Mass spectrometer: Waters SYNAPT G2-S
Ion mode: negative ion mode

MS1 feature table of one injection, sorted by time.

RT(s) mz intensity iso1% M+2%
268 271.116 4.4e2 - -
268 273.076 4.2e2 - -
268 471.090 3.1e2 - -
268 299.184 2.9e2 - -
268 395.171 2.6e2 - -
268 224.093 2.0e2 - -
268 352.050 1.9e2 - -
268 283.154 1.8e2 - -
269 433.207 1.3e3 22 -
269 174.956 1.1e3 - -
269 230.139 1.0e3 - -
269 565.158 5.6e2 - -
269 241.144 5.1e2 - -
269 280.072 4.7e2 - -
269 387.198 4.6e2 - -
269 417.211 2.9e2 - -
269 180.102 2.2e2 - -
269 381.130 2.2e2 - -
270 273.170 1.5e3 14 -
270 237.124 4.6e2 - -
270 347.121 4.4e2 - -
270 358.050 3.1e2 - -
270 150.056 2.9e2 - -
270 237.086 2.9e2 - -
270 425.146 2.7e2 - -
270 106.066 2.4e2 - -
270 337.047 2.0e2 - -
271 137.024 1.4e3 - -
271 194.045 5.1e2 - -
271 271.064 4.1e2 - -
272 243.123 1.4e3 20 -
272 398.112 1.3e3 - -
272 368.079 1.2e3 20 -
272 155.107 9.6e2 - -
272 373.149 6.5e2 - -
272 352.107 6.0e2 - -
272 326.114 4.7e2 - -
272 374.165 4.2e2 - -
272 427.196 4.1e2 - -
272 293.060 3.2e2 - -
272 405.172 2.5e2 - -
272 163.039 2.3e2 - -
272 177.001 2.2e2 - -
272 478.152 1.6e2 - -
272 111.009 1.6e2 - -
273 198.113 3.0e3 13 -
273 387.165 2.7e3 15 -
273 447.128 1.5e3 - -
273 321.010 1.1e3 - -
273 327.138 8.5e2 - -
273 352.114 5.6e2 - -
273 215.004 4.6e2 - -
273 206.154 3.1e2 - -
273 539.131 2.2e2 - -
274 431.192 1.1e3 - -
274 357.120 6.4e2 - -
274 346.132 6.1e2 - -
274 403.160 4.5e2 - -
274 286.109 3.4e2 - -
274 188.010 3.3e2 - -
274 332.118 3.3e2 - -
274 183.102 1.9e2 - -
274 218.122 1.8e2 - -
275 383.170 2.2e3 - -
275 473.072 1.1e3 34 -
275 267.122 6.2e2 - -
275 522.200 5.2e2 - -
275 427.152 5.0e2 - -
275 270.063 4.8e2 - -
275 231.123 4.6e2 - -
275 529.064 4.3e2 43 -
275 319.137 4.3e2 - -
275 297.040 4.2e2 - -
275 363.165 3.9e2 - -
275 189.002 2.8e2 - -
275 265.105 2.8e2 - -
277 316.071 2.2e3 - -
277 411.189 1.8e3 - -
277 598.301 1.8e3 - -
277 435.222 1.7e3 - -
277 286.038 1.4e3 - -
277 505.098 1.3e3 45 -
277 329.066 6.4e2 - -
277 463.203 5.8e2 - -
277 426.145 5.2e2 - -
277 107.050 4.6e2 - -
277 244.074 4.2e2 - -
277 525.173 4.0e2 - -
277 556.110 3.4e2 - -
277 253.051 2.9e2 - -
277 297.170 2.2e2 - -
277 425.180 1.9e2 - -
278 295.129 1.0e3 - -
278 188.986 5.1e2 - -
278 242.996 3.9e2 - -
278 463.243 3.8e2 - -
278 289.166 3.2e2 - -
278 322.129 3.2e2 - -
278 331.037 2.8e2 - -
278 313.166 2.4e2 - -
278 253.048 2.3e2 - -
278 223.099 2.0e2 - -
278 403.195 1.9e2 - -
278 405.213 1.6e2 - -
279 285.170 1.8e3 - -
279 461.205 3.6e2 - -
280 433.208 8.3e2 - -
280 335.147 6.4e2 - -
280 286.167 3.5e2 - -
280 379.013 2.4e2 - -
280 345.227 1.9e2 - -
280 157.123 1.8e2 - -
281 263.128 2.0e3 17 -
281 514.233 1.4e3 40 -
281 419.099 1.2e3 28 -
281 219.138 7.3e2 - -
281 331.115 4.4e2 - -
281 556.115 2.3e2 - -
282 247.059 1.3e3 - -
282 563.178 8.5e2 - -
282 130.966 7.5e2 - -
282 637.140 7.5e2 26 25
282 329.100 7.1e2 - -
282 215.002 4.1e2 - -
282 309.028 3.3e2 - -
282 207.065 2.9e2 - -
282 181.086 2.9e2 - -
282 535.110 2.1e2 - -
283 282.134 1.9e3 12 -
283 243.103 1.0e3 - -
283 199.097 9.7e2 - -
283 184.097 6.5e2 - -
283 137.096 6.2e2 - -
283 333.010 3.9e2 - -
283 525.271 3.9e2 - -
283 535.107 2.8e2 - -
283 400.105 2.5e2 - -
283 191.020 2.4e2 - -
283 304.913 2.2e2 - -
284 361.150 2.1e3 - -
284 387.202 2.1e3 - -
284 245.138 2.6e2 - -
284 429.137 2.4e2 - -
284 345.157 1.9e2 - -
285 383.171 1.1e3 - -
285 265.145 9.1e2 - -
285 380.174 7.6e2 - -
285 363.165 6.5e2 - -
285 389.144 5.6e2 - -
285 238.108 5.2e2 - -
285 305.023 3.4e2 - -
285 511.052 2.4e2 - -
285 343.212 2.1e2 - -
285 244.155 2.0e2 - -
286 198.113 1.6e3 - -
286 405.177 4.6e2 - -
286 253.144 2.5e2 - -
286 375.166 2.2e2 - -
288 361.186 1.7e3 - -
288 337.121 3.4e2 - -
288 497.070 3.0e2 - -
288 449.112 2.5e2 - -
288 193.034 2.4e2 - -
288 266.993 1.8e2 - -
288 121.028 1.8e2 - -
289 347.170 2.3e3 - -
289 377.196 1.2e3 25 -
289 385.186 1.1e3 34 -
289 343.086 5.9e2 - -
289 475.088 5.8e2 - -
289 426.164 1.9e2 - -
289 185.118 1.7e2 - -
290 359.116 9.6e2 - -
290 271.155 3.6e2 - -
290 578.126 2.3e2 - -
290 472.170 2.2e2 - -
290 443.194 2.0e2 - -
291 321.155 5.3e2 - -
291 347.205 4.0e2 - -
291 556.146 3.6e2 - -
291 316.070 3.2e2 - -
291 493.139 2.1e2 - -
291 625.297 2.0e2 - -
291 421.116 1.9e2 - -
291 328.123 1.6e2 - -
292 638.268 6.5e2 - -
292 284.149 6.1e2 - -
292 285.171 6.1e2 - -
292 254.100 5.8e2 - -
292 508.221 4.4e2 - -
292 332.059 3.9e2 - -
292 359.169 2.7e2 - -
292 393.155 2.5e2 - -
292 691.118 2.3e2 - -
292 489.103 2.1e2 - -
292 479.199 2.1e2 - -
292 301.146 2.1e2 - -
292 363.075 2.0e2 - -
293 769.362 3.1e3 36 -
293 457.142 2.1e3 21 -
